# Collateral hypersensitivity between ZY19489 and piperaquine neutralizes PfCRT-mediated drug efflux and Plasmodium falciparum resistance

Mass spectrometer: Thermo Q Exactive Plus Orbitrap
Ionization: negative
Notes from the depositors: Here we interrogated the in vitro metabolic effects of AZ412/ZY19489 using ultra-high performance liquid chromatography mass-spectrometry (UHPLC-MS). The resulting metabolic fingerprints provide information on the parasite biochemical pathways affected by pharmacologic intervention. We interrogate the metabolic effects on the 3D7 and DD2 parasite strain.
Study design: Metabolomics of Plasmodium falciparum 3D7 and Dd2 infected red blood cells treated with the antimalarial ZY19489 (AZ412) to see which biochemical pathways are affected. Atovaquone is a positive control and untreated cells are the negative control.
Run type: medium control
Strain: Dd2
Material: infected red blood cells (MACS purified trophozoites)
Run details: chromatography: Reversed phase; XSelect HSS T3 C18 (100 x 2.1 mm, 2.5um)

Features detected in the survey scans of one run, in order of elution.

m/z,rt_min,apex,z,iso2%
390.914,7.19,1.3e5,-,-
537.738,7.19,9.8e4,-,-
122.966,7.19,9.2e4,-,-
195.243,7.19,6.9e4,-,-
114.056,7.20,5.8e5,-,-
156.991,7.20,2.9e5,-,-
176.940,7.20,2.6e5,-,-
197.895,7.20,9.1e4,-,-
194.966,7.21,4.1e5,-,-
292.916,7.22,3.2e5,-,-
292.915,7.23,4.4e5,-,-
194.927,7.23,3.7e5,-,-
194.967,7.23,2.5e5,-,-
194.973,7.23,2.4e5,-,-
496.863,7.23,1.8e5,-,-
391.905,7.23,1.4e5,-,-
398.886,7.23,1.2e5,-,-
292.974,7.23,1.0e5,-,-
292.870,7.23,9.8e4,-,-
195.950,7.24,3.4e5,-,-
194.918,7.24,2.5e5,-,-
194.961,7.24,1.4e5,-,-
194.982,7.24,1.3e5,-,-
194.932,7.24,1.2e5,-,-
194.912,7.24,1.1e5,-,-
292.934,7.25,1.5e5,-,-
177.940,7.25,9.9e4,-,-
737.743,7.25,6.5e4,-,-
782.808,7.26,3.8e5,-,-
757.920,7.26,2.6e5,-,-
293.927,7.26,2.5e5,-,-
176.932,7.26,2.3e5,-,-
490.881,7.26,2.3e5,-,-
390.888,7.26,1.2e5,-,-
716.006,7.26,1.1e5,-,-
165.075,7.26,1.0e5,-,-
144.030,7.26,9.5e4,-,-
390.890,7.26,7.7e4,-,-
512.822,7.26,6.4e4,-,-
196.894,7.27,5.6e5,-,-
134.047,7.27,1.5e5,-,-
292.904,7.27,7.4e4,-,-
155.071,7.28,5.1e5,-,-
194.926,7.28,4.5e5,-,-
292.886,7.28,2.0e5,-,-
100.933,7.28,1.3e5,-,-
176.919,7.28,1.2e5,-,-
156.103,7.29,4.8e5,-,-
194.965,7.29,4.2e5,-,-
194.975,7.29,2.3e5,-,-
292.959,7.29,1.8e5,-,-
194.956,7.29,1.6e5,-,-
194.930,7.29,1.4e5,-,-
176.953,7.29,1.1e5,-,-
292.976,7.29,1.0e5,-,-
130.944,7.29,9.9e4,-,-
292.891,7.29,6.7e4,-,-
292.939,7.29,6.5e4,-,-
194.917,7.30,2.0e5,-,-
292.915,7.32,3.0e5,-,-
176.932,7.32,1.7e5,-,-
201.802,7.33,3.8e5,-,-
169.834,7.33,8.0e4,-,-
172.830,7.34,7.8e4,-,-
292.888,7.35,1.6e5,-,-
314.881,7.35,1.2e5,-,-
176.941,7.35,9.5e4,-,-
624.801,7.35,8.0e4,-,-
194.942,7.36,4.8e5,-,-
193.815,7.36,4.5e5,-,-
135.895,7.36,4.0e5,-,-
232.119,7.36,2.0e5,-,-
153.868,7.36,1.4e5,-,-
168.836,7.36,9.9e4,-,-
312.884,7.36,9.8e4,-,-
155.866,7.36,9.2e4,-,-
167.837,7.36,8.3e4,-,-
172.098,7.37,3.6e5,1,-
158.925,7.37,3.6e5,-,-
162.839,7.37,3.4e5,-,-
160.842,7.37,3.2e5,-,-
292.916,7.37,2.5e5,-,-
196.811,7.37,2.1e5,-,-
96.975,7.37,1.8e5,-,-
170.833,7.37,1.3e5,-,-
194.962,7.37,1.2e5,-,-
164.836,7.37,1.1e5,-,-
194.931,7.37,8.9e4,-,-
203.799,7.37,8.7e4,-,-
248.142,7.37,8.2e4,-,-
194.943,7.38,4.6e5,-,-
154.928,7.38,2.3e5,-,-
96.980,7.38,2.1e5,-,-
137.892,7.38,1.7e5,-,-
264.173,7.38,1.3e5,-,-
96.987,7.38,9.0e4,-,-
96.996,7.38,6.6e4,-,-
194.973,7.39,1.7e5,-,-
265.169,7.40,1.0e5,-,-
272.137,7.40,1.0e5,-,-
